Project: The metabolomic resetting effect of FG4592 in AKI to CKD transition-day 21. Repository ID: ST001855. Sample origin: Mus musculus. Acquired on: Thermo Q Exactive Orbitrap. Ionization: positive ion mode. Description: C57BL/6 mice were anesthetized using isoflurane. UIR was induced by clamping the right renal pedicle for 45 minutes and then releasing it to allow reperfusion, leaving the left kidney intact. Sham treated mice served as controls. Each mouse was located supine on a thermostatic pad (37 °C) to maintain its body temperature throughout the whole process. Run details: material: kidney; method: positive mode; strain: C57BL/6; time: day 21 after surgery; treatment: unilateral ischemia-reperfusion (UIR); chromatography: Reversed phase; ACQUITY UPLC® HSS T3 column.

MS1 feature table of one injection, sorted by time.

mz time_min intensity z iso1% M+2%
805.6 13.66 2.1e5 - - -
673.5 13.66 2.1e5 - - -
746.6 13.66 2.0e5 - - -
342.4 13.69 3.5e6 - - -
171.1 13.69 1.7e6 1 10 -
594.4 13.69 1.6e6 1 27 -
144.1 13.69 1.2e6 - - -
90.5 13.69 8.8e5 - - -
477.4 13.69 8.1e5 1 32 -
576.5 13.69 7.8e5 1 25 -
437.3 13.69 5.4e5 - - -
341.3 13.69 4.8e5 - - -
144.1 13.69 3.6e5 - - -
183.1 13.69 3.3e5 - - -
616.3 13.69 2.7e5 - - -
622.4 13.69 2.6e5 - - -
216.0 13.69 2.6e5 - - -
907.5 13.69 2.6e5 - - -
301.1 13.69 2.5e5 - - -
468.3 13.72 2.9e6 1 22 -
191.1 13.72 1.6e6 - - -
110.0 13.72 1.2e6 - - -
198.2 13.72 5.2e5 - - -
146.1 13.72 4.8e5 - - -
143.0 13.72 3.6e5 - - -
133.0 13.72 3.5e5 - - -
138.1 13.72 2.5e5 - - -
562.3 13.72 2.4e5 - - -
538.4 13.72 2.3e5 - - -
600.4 13.72 2.1e5 - - -
191.2 13.72 2.1e5 - - -
137.1 13.72 2.0e5 - - -
207.0 13.74 1.5e6 - - -
147.0 13.74 1.3e6 - - -
114.1 13.74 1.0e6 - - -
88.1 13.74 8.9e5 - - -
187.0 13.74 7.5e5 - - -
730.5 13.74 5.6e5 - - -
141.1 13.74 5.5e5 - - -
328.3 13.74 4.9e5 - - -
158.1 13.74 3.9e5 - - -
228.0 13.74 3.6e5 - - -
520.3 13.74 2.9e5 - - -
154.0 13.74 2.8e5 - - -
256.3 13.76 4.1e6 1 16 -
542.3 13.76 2.1e6 1 33 -
784.6 13.76 1.3e6 - - -
688.3 13.76 7.3e5 - - -
121.0 13.76 5.9e5 - - -
109.5 13.76 5.0e5 - - -
304.3 13.76 4.0e5 - - -
131.1 13.76 3.3e5 - - -
122.1 13.76 2.9e5 - - -
152.1 13.76 2.1e5 - - -
183.0 13.79 1.3e6 - - -
414.4 13.81 3.8e6 1 21 -
452.3 13.81 3.0e6 1 35 -
664.3 13.81 1.2e6 - - -
738.5 13.81 1.1e6 1 48 20
415.4 13.81 1.1e6 - - -
468.4 13.81 1.1e6 - - -
219.2 13.81 7.6e5 - - -
209.0 13.81 6.0e5 - - -
130.1 13.81 6.0e5 - - -
697.5 13.81 5.4e5 1 48 -
174.1 13.81 5.0e5 - - -
339.3 13.81 3.6e5 - - -
386.7 13.81 3.0e5 - - -
407.3 13.81 3.0e5 - - -
672.5 13.81 2.8e5 - - -
606.4 13.81 2.5e5 - - -
424.4 13.84 3.7e6 1 22 -
718.5 13.84 3.0e6 - - -
118.1 13.84 2.8e6 - - -
414.4 13.84 2.5e6 1 32 -
132.1 13.84 2.1e6 1 8 -
205.1 13.84 1.8e6 1 13 -
490.4 13.84 1.7e6 - - -
494.3 13.84 1.7e6 1 29 -
814.7 13.84 1.6e6 - - -
137.0 13.84 1.4e6 - - -
442.4 13.84 1.2e6 - - -
199.2 13.84 1.2e6 - - -
370.4 13.84 1.1e6 - - -
170.1 13.84 1.1e6 - - -
780.6 13.84 8.2e5 - - -
132.0 13.84 8.1e5 - - -
469.4 13.84 7.5e5 - - -
354.3 13.84 7.3e5 - - -
99.5 13.84 6.6e5 - - -
112.5 13.84 6.4e5 - - -
298.3 13.84 4.8e5 - - -
573.5 13.84 4.7e5 - - -
745.6 13.84 4.2e5 - - -
158.1 13.84 3.7e5 - - -
278.2 13.84 3.6e5 - - -
682.6 13.84 3.5e5 1 60 -
279.3 13.84 3.2e5 - - -
788.5 13.84 2.7e5 - - -
852.6 13.84 2.2e5 - - -
